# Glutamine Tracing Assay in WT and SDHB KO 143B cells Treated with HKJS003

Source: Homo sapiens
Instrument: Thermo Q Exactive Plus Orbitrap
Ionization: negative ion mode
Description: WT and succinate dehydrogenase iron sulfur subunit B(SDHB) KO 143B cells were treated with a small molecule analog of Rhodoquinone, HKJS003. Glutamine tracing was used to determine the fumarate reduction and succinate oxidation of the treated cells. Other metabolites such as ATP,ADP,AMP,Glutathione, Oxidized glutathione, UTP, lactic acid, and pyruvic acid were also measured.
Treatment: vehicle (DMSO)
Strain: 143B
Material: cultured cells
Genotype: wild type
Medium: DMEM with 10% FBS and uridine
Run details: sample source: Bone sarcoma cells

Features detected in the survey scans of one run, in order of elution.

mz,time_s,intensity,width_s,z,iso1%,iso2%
134.071,482,3.3e5,7,-,-,-
225.089,482,3.1e5,4,-,-,-
135.055,482,3.1e5,9,-,-,-
147.030,482,2.9e5,6,-,-,-
135.030,482,2.9e5,7,-,-,-
178.061,482,2.9e5,6,-,-,-
160.062,482,2.9e5,6,-,-,-
158.035,482,2.7e5,7,-,-,-
159.030,482,2.6e5,6,-,-,-
174.078,482,2.6e5,9,-,-,-
359.120,482,2.3e5,10,-,-,-
119.060,482,2.3e5,30,-,-,-
243.100,482,2.3e5,5,-,-,-
98.035,482,2.2e5,6,-,-,-
211.073,482,2.2e5,7,-,-,-
76.003,482,2.1e5,6,-,-,-
164.082,482,2.1e5,29,-,-,-
229.084,482,2.1e5,5,-,-,-
230.105,482,2.0e5,4,-,-,-
135.067,482,2.0e5,7,-,-,-
199.073,482,2.0e5,7,-,-,-
151.062,482,1.9e5,9,-,-,-
244.084,482,1.8e5,14,-,-,-
137.046,482,1.7e5,7,-,-,-
177.041,482,1.7e5,7,-,-,-
224.094,482,1.7e5,5,-,-,-
72.992,482,1.7e5,23,-,-,-
226.073,482,1.7e5,4,-,-,-
217.073,482,1.6e5,10,-,-,-
84.019,482,1.5e5,6,-,-,-
135.019,482,1.5e5,7,-,-,-
83.013,482,1.4e5,37,-,-,-
223.074,482,1.3e5,5,-,-,-
79.029,482,1.2e5,7,-,-,-
239.140,482,1.2e5,61,-,-,-
129.029,482,1.1e5,6,-,-,-
93.045,482,1.1e5,16,-,-,-
228.064,482,9.6e4,9,-,-,-
249.089,482,9.5e4,4,-,-,-
169.123,482,9.4e4,17,-,-,-
110.071,482,9.0e4,6,-,-,-
240.100,482,8.0e4,6,-,-,-
238.994,482,7.7e4,9,-,-,-
227.093,482,7.5e4,10,-,-,-
559.205,482,7.0e4,11,-,-,-
130.061,483,4.7e5,10,-,-,-
143.034,483,4.7e5,30,-,-,-
146.071,483,4.4e5,13,-,-,-
387.165,483,4.3e5,10,1,17,-
116.024,483,4.3e5,7,-,-,-
196.062,483,2.7e5,7,-,-,-
152.995,483,2.7e5,13,-,-,-
319.091,483,2.5e5,11,-,-,-
132.019,483,2.4e5,7,-,-,-
169.051,483,2.4e5,7,-,-,-
142.040,483,2.0e5,10,-,-,-
158.071,483,1.9e5,16,-,-,-
215.093,483,1.8e5,10,-,-,-
213.078,483,1.7e5,21,-,-,-
125.000,483,1.6e5,10,-,-,-
144.110,483,1.6e5,27,-,-,-
185.046,483,1.4e5,7,-,-,-
253.084,483,1.4e5,6,-,-,-
188.093,483,1.4e5,10,-,-,-
267.100,483,1.3e5,6,1,12,-
334.126,483,1.3e5,10,-,-,-
230.068,483,1.2e5,6,-,-,-
428.215,483,1.2e5,11,-,-,-
96.044,483,1.1e5,17,-,-,-
126.019,483,1.1e5,27,-,-,-
102.055,483,1.0e5,19,-,-,-
140.071,483,1.0e5,34,-,-,-
259.095,483,1.0e5,3,-,-,-
349.162,483,9.4e4,10,-,-,-
261.979,483,9.2e4,11,-,-,-
230.019,483,8.9e4,11,-,-,-
254.105,483,8.8e4,6,-,-,-
167.011,483,8.2e4,6,-,-,-
238.085,483,7.7e4,6,-,-,-
270.111,483,6.9e4,6,-,-,-
428.109,484,4.2e5,7,1,11,-
316.117,484,3.1e5,12,-,-,-
693.263,484,8.9e4,10,1,25,-
436.159,485,2.9e5,11,1,19,-
181.027,485,1.7e5,10,-,-,-
95.013,485,1.4e5,23,-,-,-
97.028,485,1.4e5,36,-,-,-
346.127,485,1.2e5,13,-,-,-
151.039,485,1.1e5,34,-,-,-
173.118,485,1.1e5,27,-,-,-
295.043,485,9.8e4,13,-,-,-
225.061,486,3.8e5,19,-,-,-
125.023,486,1.8e5,31,-,-,-
198.025,486,1.4e5,13,-,-,-
213.149,486,9.4e4,21,-,-,-
305.125,486,8.8e4,9,-,-,-
376.138,486,7.8e4,10,-,-,-
282.066,486,7.4e4,17,-,-,-
325.126,488,2.5e5,10,-,-,-
194.083,488,2.1e5,16,-,-,-
403.195,488,1.2e5,13,-,-,-
666.279,488,1.6e5,6,1,22,-
200.057,489,3.0e5,11,-,-,-
228.089,489,3.0e5,7,-,-,-
89.013,489,2.2e5,29,-,-,-
176.056,489,2.0e5,4,-,-,-
241.084,489,1.9e5,7,-,-,-
255.100,489,1.9e5,7,-,-,-
117.045,489,1.4e5,6,-,-,-
238.084,489,9.9e4,7,-,-,-
239.068,489,9.3e4,4,-,-,-
235.074,489,8.6e4,7,-,-,-
226.085,489,8.5e4,7,-,-,-
296.127,489,8.0e4,7,-,-,-
307.115,489,7.9e4,17,-,-,-
253.121,489,7.3e4,7,-,-,-
283.095,489,7.3e4,4,-,-,-
234.100,489,7.3e4,7,-,-,-
445.083,489,7.2e4,27,-,-,-
245.116,489,7.2e4,4,-,-,-
271.095,489,7.1e4,8,-,-,-
280.095,489,7.1e4,7,-,-,-
268.096,489,6.8e4,7,-,-,-
402.165,489,9.8e4,10,-,-,-
408.172,489,9.0e4,10,-,-,-
638.214,489,8.5e4,8,1,28,-
231.098,490,5.0e5,12,-,-,-
346.056,490,4.4e5,11,1,7,4
99.008,490,1.5e5,41,-,-,-
169.086,490,1.5e5,38,-,-,-
220.060,490,1.1e5,17,-,-,-
246.076,490,1.0e5,6,-,-,-
209.094,490,7.4e4,8,-,-,-
556.174,491,7.4e4,7,-,-,-
100.932,492,5.0e5,7,-,-,-
383.100,492,2.9e5,8,1,18,-
304.071,492,2.9e5,8,-,-,-
136.990,492,2.3e5,41,-,-,-
331.132,492,2.0e5,14,-,-,-
555.155,492,1.5e5,10,-,-,-
116.042,492,1.3e5,34,-,-,-
427.127,492,1.1e5,12,1,17,-
554.159,492,8.4e4,8,-,-,-
313.123,492,7.7e4,8,-,-,-
502.176,492,2.3e5,7,1,13,-
340.122,492,1.5e5,10,-,-,-
382.048,492,1.1e5,10,-,-,-
146.064,493,4.6e5,7,-,-,-
165.019,493,2.0e5,18,-,-,-
464.141,493,1.6e5,8,-,-,-
315.044,493,1.3e5,14,-,-,-
180.989,493,1.3e5,7,-,-,-
326.131,493,1.1e5,21,-,-,-
382.104,493,8.8e4,10,-,-,-
245.078,493,8.5e4,8,-,-,-
282.252,493,8.1e4,7,-,-,-
276.987,493,7.1e4,7,-,-,-
447.126,493,1.2e5,7,-,-,-
152.063,495,4.9e5,14,-,-,-
146.058,495,2.9e5,13,-,-,-
219.064,495,2.6e5,11,-,-,-
133.064,495,2.2e5,17,-,-,-
286.061,495,1.9e5,10,-,-,-
130.094,495,1.6e5,31,-,-,-
131.045,495,1.6e5,14,-,-,-
192.052,495,1.4e5,16,-,-,-
343.109,495,1.3e5,18,-,-,-
141.055,495,1.0e5,10,-,-,-
251.018,495,9.0e4,7,-,-,-
321.123,495,7.8e4,6,-,-,-
464.179,495,2.4e5,18,1,13,-
515.151,495,8.4e4,20,-,-,-
89.055,496,4.0e5,14,-,-,-
136.891,496,3.8e5,34,-,-,-
168.042,496,3.0e5,14,-,-,-
277.088,496,3.0e5,7,-,-,-
108.011,496,2.6e5,17,-,-,-
150.078,496,2.3e5,14,-,-,-
146.024,496,2.1e5,61,-,-,-
480.203,496,1.8e5,18,-,-,-
222.074,496,1.7e5,8,-,-,-
132.922,496,1.5e5,10,-,-,-
155.070,496,1.5e5,60,-,-,-
101.933,496,1.5e5,13,-,-,-
159.102,496,1.4e5,47,-,-,-
96.976,496,1.4e5,13,-,-,-
77.027,496,1.4e5,6,-,-,-
150.072,496,1.3e5,8,-,-,-
196.054,496,1.2e5,8,-,-,-
127.039,496,1.1e5,14,-,-,-
253.217,496,1.1e5,38,-,-,-
326.038,496,9.7e4,23,-,-,-
286.978,496,8.1e4,16,-,-,-
446.067,496,7.7e4,13,-,-,-
298.142,496,7.5e4,4,-,-,-
211.134,496,7.4e4,7,-,-,-
271.228,496,7.4e4,35,-,-,-
191.058,497,2.5e5,6,-,-,-
105.063,497,2.3e5,10,-,-,-
221.077,497,1.9e5,10,-,-,-
127.075,497,1.9e5,131,-,-,-
219.070,497,1.1e5,7,-,-,-
236.096,497,1.1e5,14,-,-,-
320.124,497,1.0e5,23,-,-,-
158.081,497,9.7e4,6,-,-,-
169.123,497,8.9e4,8,-,-,-
257.079,497,8.6e4,16,-,-,-
297.973,497,7.6e4,6,-,-,-
227.129,497,7.5e4,13,-,-,-
335.095,497,7.3e4,18,-,-,-
124.011,499,4.5e5,8,-,-,-
124.003,499,3.3e5,6,-,-,-
125.004,499,3.2e5,16,-,-,-
787.118,499,2.7e5,10,-,-,-
514.153,499,2.1e5,11,-,-,-
103.047,499,2.0e5,13,-,-,-
124.013,499,1.8e5,11,-,-,-
361.073,499,1.7e5,10,-,-,-
189.994,499,1.6e5,6,-,-,-
116.920,499,1.5e5,13,-,-,-
105.018,499,1.2e5,10,-,-,-
124.014,499,1.2e5,6,-,-,-
516.147,499,1.1e5,11,-,-,-
273.000,499,9.0e4,14,-,-,-
73.568,499,8.8e4,8,-,-,-
123.901,499,8.3e4,6,-,-,-
128.071,499,7.9e4,10,-,-,-
486.088,499,8.1e4,13,1,52,-
87.039,500,2.9e5,14,-,-,-
815.183,500,2.4e5,13,-,-,-
103.034,500,2.2e5,20,-,-,-
131.090,500,1.5e5,48,-,-,-
154.086,500,1.4e5,50,-,-,-
474.132,500,1.3e5,18,-,-,-
97.110,500,1.1e5,11,-,-,-
507.151,500,1.0e5,16,1,16,-
363.161,500,9.4e4,18,-,-,-
266.089,500,9.1e4,7,-,-,-
236.078,500,9.0e4,6,-,-,-
424.072,500,8.3e4,11,-,-,-
115.002,500,8.2e4,7,-,-,-
223.933,500,6.9e4,6,-,-,-
251.998,502,4.5e5,11,-,-,-
129.031,502,3.3e5,7,-,-,-
196.077,502,3.2e5,13,-,-,-
152.082,502,2.9e5,7,-,-,-
210.031,502,1.1e5,21,-,-,-
117.068,502,1.1e5,13,-,-,-
452.137,502,1.1e5,16,1,12,-
153.078,503,1.9e5,6,-,-,-
152.087,503,1.9e5,11,-,-,-
232.059,503,1.6e5,8,-,-,-
126.055,503,1.5e5,26,-,-,-
213.149,503,1.1e5,17,-,-,-
156.066,503,8.4e4,17,-,-,-
466.124,503,3.2e5,9,1,17,-
116.024,504,5.0e5,16,-,-,-
152.046,504,4.9e5,7,-,-,-
210.078,504,4.9e5,17,-,-,-
201.078,504,4.8e5,14,-,-,-
214.073,504,4.8e5,14,-,-,-
164.046,504,4.6e5,16,-,-,-
166.061,504,4.3e5,16,-,-,-
200.094,504,3.8e5,14,-,-,-
178.061,504,3.6e5,16,-,-,-
174.066,504,3.4e5,16,-,-,-
108.056,504,3.4e5,14,-,-,-
211.073,504,3.3e5,14,-,-,-
174.078,504,3.2e5,14,-,-,-
89.013,504,3.2e5,7,-,-,-
165.077,504,3.0e5,14,-,-,-
159.030,504,2.9e5,14,-,-,-
169.051,504,2.8e5,14,-,-,-
158.035,504,2.7e5,14,-,-,-
162.078,504,2.5e5,13,-,-,-
243.100,504,2.4e5,4,-,-,-
255.100,504,2.4e5,4,-,-,-
241.084,504,2.3e5,6,-,-,-
223.074,504,2.3e5,3,-,-,-
229.084,504,2.2e5,4,-,-,-
135.019,504,2.2e5,14,-,-,-
171.042,504,2.1e5,11,-,-,-
213.078,504,2.1e5,18,-,-,-
240.089,504,1.9e5,3,-,-,-
232.084,504,1.8e5,4,-,-,-
215.068,504,1.8e5,4,-,-,-
153.030,504,1.8e5,14,-,-,-
242.105,504,1.8e5,4,-,-,-
230.068,504,1.8e5,5,-,-,-
502.198,504,1.5e5,10,-,-,-
235.075,504,1.4e5,11,-,-,-
148.062,504,1.4e5,13,-,-,-
282.111,504,1.4e5,4,-,-,-
99.008,504,1.3e5,16,-,-,-
244.084,504,1.3e5,3,-,-,-
141.066,504,1.2e5,13,-,-,-
199.097,504,1.2e5,13,-,-,-
296.127,504,1.1e5,4,-,-,-
112.003,504,1.1e5,6,-,-,-
140.034,504,1.1e5,7,-,-,-
227.068,504,1.1e5,4,-,-,-
173.117,504,1.1e5,27,-,-,-
268.096,504,1.0e5,4,-,-,-
240.100,504,9.6e4,4,-,-,-
318.088,504,9.1e4,7,-,-,-
363.062,504,9.0e4,17,-,-,-
234.100,504,8.8e4,4,-,-,-
276.101,504,8.2e4,4,-,-,-
224.057,504,8.1e4,4,-,-,-
244.120,504,7.8e4,4,-,-,-
242.068,504,7.7e4,4,-,-,-
247.084,504,7.3e4,3,-,-,-
273.111,504,7.2e4,4,-,-,-
236.073,504,7.2e4,6,-,-,-
494.190,505,1.0e5,11,1,19,-
150.030,506,4.2e5,14,-,-,-
123.019,506,4.0e5,14,-,-,-
134.071,506,3.8e5,14,-,-,-
94.003,506,3.5e5,14,-,-,-
160.062,506,3.3e5,6,-,-,-
111.055,506,2.9e5,38,-,-,-
138.030,506,2.9e5,14,-,-,-
76.003,506,2.9e5,13,-,-,-
158.071,506,2.4e5,16,-,-,-
98.035,506,2.3e5,6,-,-,-
142.040,506,2.2e5,13,-,-,-
177.041,506,2.1e5,10,-,-,-
104.024,506,2.1e5,13,-,-,-
199.073,506,2.0e5,13,-,-,-
79.029,506,1.5e5,17,-,-,-
126.019,506,1.2e5,23,-,-,-
97.003,506,1.1e5,7,-,-,-
167.057,506,1.1e5,6,-,-,-
115.050,506,1.1e5,21,-,-,-
369.133,506,1.1e5,7,-,-,-
313.071,506,7.9e4,7,-,-,-
363.119,506,9.6e4,9,-,-,-
195.080,507,4.0e5,13,-,-,-
176.059,507,3.9e5,13,-,-,-
129.031,507,3.8e5,7,-,-,-
341.109,507,1.9e5,10,1,8,-
188.065,507,1.7e5,7,-,-,-
291.989,507,1.3e5,9,-,-,-
368.135,507,1.0e5,7,-,-,-
220.060,507,9.8e4,4,-,-,-
290.992,509,1.4e5,10,-,-,-
135.894,509,1.3e5,27,-,-,-
145.069,509,7.2e4,6,-,-,-
143.915,510,2.3e5,28,-,-,-
272.884,510,1.9e5,14,-,-,-
288.979,510,1.9e5,11,1,28,-
169.086,510,1.6e5,18,-,-,-
431.091,510,1.3e5,14,-,-,-
240.871,510,1.1e5,11,-,-,-
96.055,512,3.0e5,16,-,-,-
265.083,512,2.5e5,14,-,-,-
262.070,512,1.4e5,9,-,-,-
238.870,512,1.3e5,7,-,-,-
102.018,512,1.1e5,6,-,-,-
234.872,512,9.9e4,7,-,-,-
237.871,512,9.0e4,11,-,-,-
242.873,512,6.8e4,9,-,-,-
184.062,513,5.0e5,16,-,-,-
158.046,513,4.8e5,14,-,-,-
190.073,513,4.8e5,16,-,-,-
225.089,513,4.3e5,3,-,-,-
135.055,513,4.2e5,17,-,-,-
228.089,513,3.9e5,11,-,-,-
161.082,513,3.5e5,16,-,-,-
183.067,513,3.4e5,18,-,-,-
212.094,513,3.4e5,16,-,-,-
200.057,513,3.3e5,13,-,-,-
156.056,513,3.2e5,14,-,-,-
140.046,513,3.1e5,14,-,-,-
203.093,513,3.1e5,13,-,-,-
230.105,513,3.1e5,3,-,-,-
151.050,513,3.1e5,14,-,-,-
135.030,513,3.0e5,14,-,-,-
205.073,513,3.0e5,14,-,-,-
132.019,513,2.8e5,16,-,-,-
199.062,513,2.8e5,14,-,-,-
191.093,513,2.7e5,7,-,-,-
164.082,513,2.7e5,16,-,-,-
204.089,513,2.6e5,14,-,-,-
237.089,513,2.5e5,3,-,-,-
191.057,513,2.4e5,6,-,-,-
176.082,513,2.2e5,16,-,-,-
203.057,513,2.1e5,11,-,-,-
217.073,513,2.0e5,6,-,-,-
162.030,513,2.0e5,16,-,-,-
188.093,513,1.8e5,14,-,-,-
215.093,513,1.7e5,7,-,-,-
224.094,513,1.7e5,7,-,-,-
108.032,513,1.6e5,6,-,-,-
149.035,513,1.5e5,11,-,-,-
219.088,513,1.5e5,7,-,-,-
117.045,513,1.4e5,14,-,-,-
136.014,513,1.4e5,13,-,-,-
246.100,513,1.3e5,5,-,-,-
264.101,513,1.2e5,6,-,-,-
